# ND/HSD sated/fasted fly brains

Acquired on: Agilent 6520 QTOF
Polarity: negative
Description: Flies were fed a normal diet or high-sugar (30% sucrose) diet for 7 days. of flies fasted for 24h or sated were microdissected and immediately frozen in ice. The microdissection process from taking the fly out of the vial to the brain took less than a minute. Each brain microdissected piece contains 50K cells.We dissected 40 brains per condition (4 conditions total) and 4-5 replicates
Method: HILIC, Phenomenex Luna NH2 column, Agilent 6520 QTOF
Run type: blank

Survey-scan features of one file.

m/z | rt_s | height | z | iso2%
447.134 | 386 | 1.4e3 | - | -
192.902 | 390 | 1.4e3 | - | -
247.045 | 396 | 1.7e3 | - | -
213.185 | 399 | 1.7e3 | - | -
247.049 | 407 | 1.6e3 | - | -
199.170 | 431 | 2.2e3 | - | -
247.045 | 436 | 2.1e3 | - | -
270.880 | 436 | 1.6e3 | - | -
210.923 | 437 | 2.3e3 | - | -
1040.040 | 438 | 3.6e4 | 1 | 5
691.977 | 438 | 1.6e3 | - | -
261.057 | 438 | 1.6e3 | - | -
208.070 | 449 | 1.7e3 | - | -
208.934 | 457 | 4.5e3 | - | -
288.909 | 463 | 1.6e3 | - | -
156.949 | 464 | 1.9e3 | - | -
208.070 | 467 | 1.5e3 | - | -
233.923 | 467 | 1.4e3 | - | -
233.045 | 469 | 1.7e3 | - | -
292.893 | 471 | 1.4e3 | - | -
1040.038 | 473 | 7.7e4 | 1 | 5
805.985 | 473 | 4.8e4 | 1 | 2
119.036 | 473 | 3.4e4 | 1 | -
1001.919 | 473 | 1.6e4 | - | -
999.922 | 473 | 1.5e4 | - | -
982.995 | 473 | 1.3e4 | 1 | -
705.991 | 473 | 6.4e3 | 1 | -
691.977 | 473 | 3.8e3 | - | -
1015.984 | 473 | 2.2e3 | - | -
1031.981 | 473 | 1.6e3 | - | -
997.015 | 473 | 1.5e3 | - | -
270.880 | 478 | 1.7e3 | - | -
119.976 | 479 | 2.1e3 | - | -
171.138 | 481 | 2.6e3 | 1 | -
247.046 | 493 | 2.5e3 | - | -
174.954 | 497 | 2.2e3 | - | -
157.123 | 505 | 8.4e3 | 1 | -
234.921 | 505 | 1.4e3 | - | -
138.941 | 506 | 1.5e3 | - | -
247.046 | 510 | 2.3e3 | - | -
258.920 | 510 | 2.1e3 | - | -
233.044 | 512 | 1.9e3 | - | -
210.924 | 514 | 3.2e3 | - | -
192.902 | 515 | 1.5e3 | - | -
176.928 | 515 | 1.5e3 | - | -
176.044 | 516 | 2.3e3 | - | -
173.957 | 517 | 2.6e3 | - | -
285.099 | 517 | 2.1e3 | - | -
254.904 | 517 | 1.3e3 | - | -
207.069 | 519 | 1.0e4 | - | -
997.013 | 519 | 1.3e3 | - | -
175.043 | 521 | 1.7e4 | - | -
143.107 | 525 | 3.2e3 | 1 | -
880.022 | 527 | 2.1e3 | - | -
1040.041 | 528 | 3.2e4 | 1 | 6
110.976 | 528 | 2.3e3 | - | -
691.978 | 528 | 2.0e3 | - | -
285.098 | 528 | 1.9e3 | - | -
261.059 | 528 | 1.6e3 | - | -
983.993 | 528 | 1.4e3 | - | -
193.053 | 528 | 1.4e3 | - | -
270.881 | 530 | 1.8e3 | - | -
233.043 | 539 | 1.7e3 | - | -
132.936 | 541 | 2.0e3 | - | -
288.905 | 552 | 1.4e3 | - | -
176.928 | 553 | 1.6e3 | - | -
134.972 | 557 | 1.5e3 | - | -
880.027 | 557 | 1.4e3 | - | -
1040.039 | 558 | 2.1e4 | 1 | -
691.979 | 558 | 1.6e3 | - | -
254.905 | 558 | 1.3e3 | - | -
283.263 | 561 | 1.8e3 | - | -
285.099 | 561 | 1.8e3 | - | -
247.046 | 567 | 2.1e3 | - | -
234.923 | 569 | 1.6e3 | - | -
254.958 | 569 | 1.4e3 | - | -
233.045 | 572 | 2.2e3 | - | -
210.923 | 576 | 2.3e3 | - | -
292.890 | 580 | 2.3e3 | - | -
286.911 | 581 | 4.4e3 | - | -
288.908 | 583 | 2.3e3 | 1 | -
156.949 | 584 | 2.3e3 | - | -
283.262 | 587 | 1.9e3 | - | -
270.880 | 592 | 1.4e3 | - | -
174.954 | 593 | 2.6e3 | - | -
138.942 | 593 | 1.9e3 | - | -
171.138 | 593 | 1.7e3 | - | -
270.885 | 594 | 1.4e3 | - | -
283.263 | 595 | 1.6e3 | - | -
1040.037 | 598 | 2.0e4 | 1 | 6
242.176 | 600 | 5.5e3 | 1 | -
210.922 | 602 | 2.5e3 | - | -
247.044 | 603 | 2.0e3 | - | -
247.048 | 604 | 1.8e3 | - | -
234.922 | 604 | 1.6e3 | - | -
193.053 | 605 | 1.3e3 | - | -
233.923 | 606 | 2.1e3 | - | -
285.097 | 613 | 1.3e3 | - | -
138.941 | 615 | 1.4e3 | - | -
1040.040 | 618 | 3.0e4 | 1 | 4
